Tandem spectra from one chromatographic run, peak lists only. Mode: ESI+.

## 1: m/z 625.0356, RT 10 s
- 393.9718;22
- 475.9936;25
- 477.9895;43
- 540.0066;115
- 558.0174;38
- 622.0289;999
- 623.0322;184

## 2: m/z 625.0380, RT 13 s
- 393.9714;31
- 455.9877;26
- 475.9941;23
- 477.9893;52
- 540.0059;121
- 558.0190;43
- 622.0289;999
- 623.0325;167

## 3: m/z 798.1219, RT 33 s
- 160.0761;999
- 161.0785;101
- 177.1015;214
- 178.1034;25
- 203.0489;24
- 365.1049;45
- 622.0258;145
- 644.0078;21

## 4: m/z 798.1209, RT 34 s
- 160.0756;999
- 161.0790;95
- 177.1021;198
- 365.1045;35
- 622.0281;121
- 623.0336;25
- 644.0075;30
- 705.9793;38
- 749.9996;30

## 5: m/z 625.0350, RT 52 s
- 393.9708;22
- 455.9867;22
- 475.9938;24
- 477.9891;41
- 540.0060;111
- 558.0161;35
- 622.0286;999
- 623.0314;176

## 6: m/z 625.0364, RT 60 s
- 393.9715;21
- 455.9872;22
- 475.9939;24
- 477.9908;46
- 540.0063;114
- 558.0162;37
- 622.0286;999
- 623.0320;175

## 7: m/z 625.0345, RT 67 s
- 393.9719;23
- 455.9881;24
- 475.9944;26
- 477.9897;45
- 540.0059;120
- 558.0168;40
- 622.0288;999
- 623.0322;176

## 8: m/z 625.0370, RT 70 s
- 393.9712;24
- 475.9937;24
- 477.9886;40
- 540.0059;112
- 558.0165;34
- 622.0289;999
- 623.0318;171

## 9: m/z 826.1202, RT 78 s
- 188.0717;302
- 203.0518;187
- 205.0993;140
- 622.0274;999
- 623.0317;230
- 644.0113;106

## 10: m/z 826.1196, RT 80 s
- 146.0597;39
- 188.0697;357
- 189.0739;77
- 203.0516;195
- 205.0979;105
- 622.0269;999
- 623.0306;89
- 644.0051;73
- 645.0254;32

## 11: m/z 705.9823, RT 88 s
- 602.0294;111
- 644.0114;999
- 645.0095;216
- 705.9811;261

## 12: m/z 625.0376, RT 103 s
- 393.9720;25
- 475.9943;23
- 477.9890;46
- 540.0060;114
- 558.0176;39
- 622.0290;999
- 623.0317;177

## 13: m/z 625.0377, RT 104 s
- 393.9715;21
- 455.9884;21
- 475.9935;24
- 477.9897;37
- 540.0063;105
- 558.0168;35
- 622.0289;999
- 623.0321;184

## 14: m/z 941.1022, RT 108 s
- 320.0793;999
- 321.0803;158
- 322.0780;81
- 480.8906;26
- 644.0100;380

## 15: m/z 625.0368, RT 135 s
- 393.9723;24
- 475.9941;21
- 477.9900;45
- 540.0059;113
- 558.0169;35
- 622.0287;999
- 623.0324;177

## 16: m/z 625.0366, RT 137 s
- 393.9700;26
- 455.9876;21
- 475.9935;24
- 477.9888;45
- 540.0060;114
- 558.0155;36
- 622.0286;999
- 623.0321;179

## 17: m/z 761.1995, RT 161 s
- 140.0675;198
- 230.0443;37
- 392.0968;999
- 393.0971;225
- 394.1005;52
- 602.0178;56
- 622.0257;40
- 677.9738;34
- 695.9862;46
- 721.9512;34

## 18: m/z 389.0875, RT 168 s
- 162.0544;984
- 230.0413;999
- 230.1413;287
- 246.0121;775
- 264.0152;645
- 282.0295;734

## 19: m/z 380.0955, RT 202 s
- 172.0752;30
- 175.1146;18
- 178.0515;40
- 185.0420;83
- 200.0285;43
- 218.0406;236
- 219.0450;50
- 236.0505;21
- 280.0452;23
- 282.0267;25
- 304.0541;19
- 331.2159;23
- 380.0950;999

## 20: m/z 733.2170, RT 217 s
- 207.0670;33
- 242.1509;36
- 360.1105;21
- 365.1071;57
- 366.1091;26
- 384.0936;23
- 522.1629;25
- 553.1580;121
- 622.0091;25
- 644.0052;36
- 733.2139;999

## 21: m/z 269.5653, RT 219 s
- 98.9751;231
- 110.0741;21
- 110.9755;180
- 116.9858;47
- 128.9845;67
- 130.0652;999
- 131.0692;80
- 140.9852;33
- 142.9996;45
- 144.0809;26
- 146.9946;24
- 152.9868;34
- 158.0590;65
- 158.9971;30
- 170.9951;39
- 173.0085;22
- 176.0752;25
- 177.0075;41
- 182.9934;22
- 189.0083;30
- 201.0053;33
- 214.0244;20
- 216.0350;36
- 219.0182;45
- 228.0338;25
- 234.0398;35
- 268.0420;20

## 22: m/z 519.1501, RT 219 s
- 130.0645;146
- 172.0759;31
- 176.0713;31
- 185.0425;26
- 203.0533;56
- 217.1370;33
- 245.1289;20
- 292.1203;20
- 342.1010;48
- 360.1054;999
- 361.1104;140

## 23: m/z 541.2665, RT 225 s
- 116.0714;308
- 136.0757;999
- 137.0787;96
- 215.1385;186
- 254.1183;86
- 299.1392;994
- 300.1399;294
- 327.1360;607
- 328.1377;123
- 426.2081;52

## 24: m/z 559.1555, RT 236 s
- 109.0263;28
- 162.0546;999
- 163.0583;123
- 190.0504;238
- 191.0541;46
- 208.0610;134
- 270.0793;21
- 358.0902;27

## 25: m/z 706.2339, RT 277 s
- 175.0370;141
- 207.0662;999
- 208.0645;69
- 209.0729;66
- 320.1093;42
- 351.1078;82
- 369.1185;59
- 433.1713;73
- 434.1727;48
- 602.0360;47
- 622.0168;46
- 644.0133;294
- 645.0117;87

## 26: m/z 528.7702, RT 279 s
- 124.1137;51
- 130.0644;666
- 131.0699;122
- 162.0561;272
- 208.0598;105
- 302.1043;62
- 457.2056;139
- 457.7108;82
- 462.7505;48
- 519.7694;73
- 520.2699;68
- 528.7711;999

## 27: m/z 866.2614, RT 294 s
- 130.0657;128
- 131.0737;52
- 158.0635;62
- 162.0552;999
- 163.0579;107
- 172.0746;145
- 174.0535;62
- 178.0472;47
- 190.0491;569
- 207.0676;96
- 208.0620;392
- 209.0620;65
- 238.0859;98
- 256.0987;164
- 270.0745;49
- 284.0929;182
- 285.0969;59
- 316.0836;75
- 320.1128;94
- 326.1028;126
- 334.0911;176
- 352.1003;166
- 353.1059;57
- 428.1296;57

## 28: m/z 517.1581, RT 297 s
- 130.0646;243
- 172.0742;38
- 177.0561;90
- 196.0350;40
- 198.0549;92
- 245.0625;39
- 342.0967;178
- 517.1585;999

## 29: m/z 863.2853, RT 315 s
- 130.0662;100
- 135.0042;27
- 172.0753;41
- 175.0393;134
- 207.0651;999
- 208.0683;140
- 209.0715;27
- 323.0924;39
- 351.1037;26
- 369.1165;85
- 370.1272;36
- 644.0079;45
- 755.2178;26

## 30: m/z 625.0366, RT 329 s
- 393.9722;22
- 475.9943;23
- 477.9888;43
- 540.0057;117
- 558.0168;41
- 622.0289;999
- 623.0320;169

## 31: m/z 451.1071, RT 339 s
- 109.0279;56
- 117.0348;137
- 118.0355;43
- 127.0414;53
- 140.9866;136
- 145.0289;527
- 146.0304;81
- 149.0597;81
- 158.9960;201
- 164.9876;62
- 169.0471;43
- 170.9965;38
- 173.0108;42
- 177.0049;46
- 177.0550;999
- 178.0567;161
- 182.9946;62
- 187.0288;133
- 191.0235;45
- 201.0066;118
- 205.0408;45
- 219.0164;69
- 231.0176;40
- 233.0103;84
- 243.0199;94
- 251.0220;43
- 257.0344;37
- 261.0287;79
- 269.0354;103
- 287.0454;183
- 347.0459;35
- 359.0468;51
- 377.0571;38
- 399.0613;34
- 419.0639;74
- 437.0787;63

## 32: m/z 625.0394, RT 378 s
- 393.9718;26
- 475.9941;23
- 477.9893;45
- 540.0068;115
- 558.0173;36
- 622.0289;999
- 623.0318;180

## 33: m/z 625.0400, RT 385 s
- 393.9716;33
- 455.9864;23
- 475.9948;29
- 477.9901;51
- 540.0065;125
- 541.0076;21
- 558.0172;41
- 622.0288;999
- 623.0322;179

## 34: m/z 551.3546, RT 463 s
- 184.0714;65
- 465.2565;34
- 551.3546;999

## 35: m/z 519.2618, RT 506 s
- 184.0741;191
- 363.1679;65
- 519.2603;999

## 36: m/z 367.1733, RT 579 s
- 163.0710;346
- 184.8867;999
- 193.0847;361
- 365.2015;300

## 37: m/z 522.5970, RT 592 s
- 184.0698;49
- 184.8895;26
- 205.0488;27
- 270.3148;30
- 271.3201;23
- 298.3476;34
- 381.3251;23
- 522.5988;999

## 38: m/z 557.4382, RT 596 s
- 184.8876;135
- 284.8101;43
- 557.4394;999

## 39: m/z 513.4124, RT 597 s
- 107.9645;41
- 137.0568;47
- 184.8859;63
- 203.0506;50
- 223.0993;43
- 256.2630;43
- 511.3195;49
- 511.3847;70
- 513.4153;999

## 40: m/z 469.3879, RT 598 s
- 97.0644;41
- 162.9081;69
- 237.1070;44
- 466.5312;75
- 467.2267;71
- 467.5348;57
- 469.3860;999

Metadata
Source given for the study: food metagenome
Instrument: maXis
Preparation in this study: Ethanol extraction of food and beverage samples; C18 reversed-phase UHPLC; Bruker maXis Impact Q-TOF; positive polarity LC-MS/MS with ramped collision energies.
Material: food and beverage
Extract: ethanol
Method: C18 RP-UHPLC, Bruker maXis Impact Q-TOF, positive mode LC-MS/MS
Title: Global Foodomics dataset 3500
